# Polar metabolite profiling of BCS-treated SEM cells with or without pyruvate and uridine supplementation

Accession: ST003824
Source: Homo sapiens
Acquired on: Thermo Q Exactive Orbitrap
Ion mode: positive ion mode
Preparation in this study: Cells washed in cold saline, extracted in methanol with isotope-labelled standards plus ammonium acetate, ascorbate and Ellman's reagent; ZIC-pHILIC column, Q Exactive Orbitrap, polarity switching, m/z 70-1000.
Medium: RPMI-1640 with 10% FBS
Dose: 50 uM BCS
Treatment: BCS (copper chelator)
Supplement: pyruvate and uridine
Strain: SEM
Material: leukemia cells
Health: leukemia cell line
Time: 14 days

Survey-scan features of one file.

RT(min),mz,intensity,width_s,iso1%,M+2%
10.74,192.987,3.7e4,11,-,-
10.77,142.948,9.2e4,17,-,-
10.77,322.111,7.5e4,11,-,-
10.77,176.139,4.6e4,35,-,-
10.82,447.065,5.0e5,11,14,-
10.82,324.057,2.5e5,11,-,-
10.82,469.047,6.9e4,8,-,-
10.82,112.050,6.1e4,24,-,-
10.82,389.128,5.0e4,11,-,-
10.82,171.005,5.0e4,11,-,-
10.82,708.504,3.8e4,92,-,-
10.85,346.039,9.7e4,11,-,-
10.87,164.128,8.7e4,30,-,-
10.90,252.992,4.0e5,12,-,-
10.90,367.096,3.2e5,38,17,-
10.90,181.008,2.6e5,14,-,-
10.90,340.085,1.8e5,12,-,-
10.90,278.086,1.3e5,14,-,-
10.90,482.995,1.0e5,12,-,-
10.90,268.966,8.1e4,14,-,-
10.90,414.949,5.9e4,11,-,-
10.90,165.051,5.3e4,44,-,-
10.90,277.102,5.3e4,12,-,-
10.90,461.000,4.9e4,8,-,-
10.90,392.967,4.8e4,8,-,-
10.90,276.154,4.3e4,6,-,-
10.92,389.078,2.3e5,12,14,-
10.92,331.075,1.6e5,17,-,-
10.92,337.030,1.2e5,14,-,-
10.92,205.081,8.3e4,12,-,-
10.92,454.996,7.5e4,11,-,-
10.92,468.998,6.9e4,6,-,-
10.92,260.196,5.7e4,17,-,-
10.92,489.083,5.1e4,32,-,-
10.92,476.978,4.7e4,8,-,-
10.92,200.040,4.6e4,14,-,-
10.92,304.065,4.4e4,9,-,-
10.92,348.054,4.1e4,8,-,-
10.92,130.122,4.0e4,286,-,-
10.95,246.984,2.7e5,12,-,-
10.95,313.065,2.2e5,14,-,-
10.95,349.086,1.9e5,15,-,-
10.95,442.061,1.7e5,11,-,-
10.95,447.016,1.2e5,9,-,-
10.95,334.075,9.6e4,11,-,-
10.95,273.036,8.6e4,12,-,-
10.95,303.081,7.7e4,15,-,-
10.95,366.064,6.8e4,17,-,-
10.95,462.991,5.7e4,9,-,-
10.95,208.045,5.6e4,14,-,-
10.95,322.075,5.2e4,14,-,-
10.95,216.017,5.0e4,21,-,-
10.95,441.064,4.3e4,6,-,-
10.95,339.101,4.2e4,34,-,-
10.95,128.034,4.1e4,30,-,-
10.95,484.128,4.1e4,43,-,-
10.95,567.108,3.8e4,37,-,-
10.97,284.196,9.3e4,93,-,-
10.97,254.086,5.9e4,14,-,-
10.97,414.058,5.5e4,24,-,-
10.97,225.071,5.4e4,14,-,-
10.97,628.945,4.5e4,17,-,-
10.97,180.102,3.7e4,27,-,-
10.97,123.099,3.6e4,166,-,-
11.00,184.070,8.9e4,17,-,-
11.00,190.034,6.9e4,14,-,-
11.00,154.086,3.7e4,357,-,-
11.02,589.041,2.8e5,14,18,-
11.02,759.966,1.3e5,20,31,-
11.02,753.962,1.1e5,15,-,-
11.02,428.072,7.9e4,9,-,-
11.02,545.956,6.0e4,23,-,-
11.02,734.056,4.2e4,8,-,-
11.02,114.055,4.0e4,240,-,-
11.05,627.943,2.0e5,18,-,-
11.05,250.987,1.4e5,404,-,-
11.05,567.058,1.4e5,9,-,-
11.05,911.999,1.1e5,11,-,-
11.05,567.966,1.0e5,20,-,-
11.05,611.019,6.8e4,14,-,-
11.05,809.004,4.6e4,9,-,-
11.05,212.084,4.3e4,23,-,-
11.05,746.093,4.2e4,8,-,-
11.07,589.006,1.8e5,17,26,-
11.07,97.028,1.3e5,12,-,-
11.07,382.076,1.2e5,21,-,-
11.07,546.998,1.2e5,14,-,-
11.07,551.951,1.2e5,28,-,-
11.07,97.027,6.6e4,17,-,-
11.07,214.180,5.6e4,247,-,-
11.07,142.122,5.3e4,475,-,-
11.07,205.154,5.3e4,14,-,-
11.07,933.972,5.1e4,9,-,-
11.07,589.949,4.5e4,26,-,-
11.07,137.096,4.1e4,466,-,-
11.07,612.176,3.7e4,21,-,-
11.10,426.988,1.5e5,17,-,-
11.10,508.032,5.7e4,11,-,-
11.10,586.973,5.4e4,12,-,-
11.12,348.068,2.3e5,24,-,-
11.12,545.949,5.9e4,12,-,-
11.12,266.087,5.2e4,73,-,-
11.12,152.070,5.2e4,156,-,-
11.15,281.098,4.1e4,46,-,-
11.18,391.042,2.6e5,12,15,-
11.18,364.063,2.2e5,12,-,-
11.18,152.056,4.9e4,14,-,-
11.18,196.126,4.4e4,450,-,-
11.20,159.040,2.9e5,11,-,-
11.20,706.009,1.2e5,11,31,-
11.20,303.046,6.9e4,18,-,-
11.20,395.997,5.9e4,12,-,-
11.20,116.034,5.7e4,9,-,-
11.20,202.143,3.8e4,406,-,-
11.23,222.108,1.7e5,9,-,-
11.23,215.006,1.6e5,11,-,-
11.23,88.039,9.9e4,11,-,-
11.23,175.180,8.3e4,31,-,-
11.23,375.074,7.3e4,8,-,-
11.23,156.026,5.9e4,9,-,-
11.23,429.036,4.5e4,29,-,-
11.23,131.045,3.8e4,8,-,-
11.25,529.987,6.8e4,23,-,-
11.25,319.112,4.1e4,14,-,-
11.25,221.014,4.1e4,6,-,-
11.28,362.117,6.7e4,11,-,-
11.30,744.078,5.9e4,9,-,-
11.30,450.017,4.1e4,41,-,-
11.33,375.112,1.2e5,11,-,-
11.33,431.100,8.3e4,11,-,-
11.33,365.067,4.2e4,18,-,-
11.33,172.060,3.9e4,9,-,-
11.38,343.052,4.4e5,11,12,8
11.38,631.165,1.7e5,9,23,-
11.38,287.086,6.7e4,9,-,-
11.38,408.159,5.4e4,9,-,-
11.38,330.028,5.3e4,43,-,-
11.38,158.044,4.0e4,8,-,-
11.38,185.092,3.8e4,32,-,-
11.41,175.144,1.2e5,15,-,-
11.41,363.149,1.1e5,11,-,-
11.43,160.075,6.3e4,63,-,-
11.43,196.982,4.9e4,47,-,-
11.46,404.023,3.8e5,15,11,-
11.46,181.008,2.7e5,26,-,-
11.46,426.005,9.0e4,14,-,-
11.46,823.589,4.4e4,8,-,-
11.48,290.145,8.7e4,12,-,-
11.51,142.948,4.0e4,34,-,-
11.53,242.641,4.3e5,15,22,-
11.53,617.691,5.0e4,28,-,-
11.56,146.165,2.1e5,40,-,-
11.56,129.138,6.4e4,40,-,-
11.56,484.275,6.4e4,14,-,-
11.56,89.107,3.7e4,46,-,-
11.58,188.175,4.2e5,43,11,-
11.58,203.150,4.1e5,17,10,-
11.58,617.817,1.1e5,41,-,-
11.58,706.219,9.7e4,31,-,-
11.58,243.964,7.7e4,14,-,-
11.58,705.790,3.7e4,15,-,-
11.61,645.126,1.4e5,14,29,-
11.61,746.093,1.2e5,11,23,-
11.61,648.130,5.9e4,11,-,-
11.64,340.078,7.0e4,9,-,-
11.66,364.097,9.3e4,11,-,-
11.69,174.997,1.8e5,17,-,-
11.69,238.037,1.7e5,11,-,-
11.69,211.018,1.2e5,15,-,-
11.69,255.008,9.7e4,15,-,-
11.69,193.008,7.6e4,15,-,-
11.69,740.005,5.3e4,15,-,-
11.69,369.051,5.2e4,12,-,-
11.69,487.027,4.1e4,9,-,-
11.71,347.070,2.0e5,11,-,-
11.74,180.086,3.4e5,61,-,-
11.74,823.423,4.7e4,12,92,-
11.76,164.067,1.6e5,396,-,-
11.76,366.064,6.4e4,14,-,-
11.76,236.051,4.7e4,11,-,-
11.76,156.990,3.8e4,21,-,-
11.79,123.040,2.5e5,86,11,14
11.79,195.025,1.7e5,12,-,-
11.79,247.055,3.8e4,9,-,-
11.79,82.013,3.7e4,77,-,-
11.81,184.108,9.2e4,66,-,-
11.81,293.133,7.0e4,9,-,-
11.81,134.966,5.0e4,14,-,-
11.81,208.092,3.9e4,17,-,-
11.81,211.002,3.7e4,11,-,-
11.84,248.076,4.4e5,11,10,-
11.84,164.103,3.3e5,18,-,-
11.84,613.153,2.3e5,14,25,12
11.84,270.058,1.5e5,9,-,-
11.84,617.942,1.4e5,52,-,-
11.84,277.102,1.1e5,11,-,-
11.84,616.157,8.4e4,15,-,-
11.84,590.087,7.0e4,11,-,-
11.84,286.031,5.1e4,6,-,-
11.84,205.154,4.3e4,9,-,-
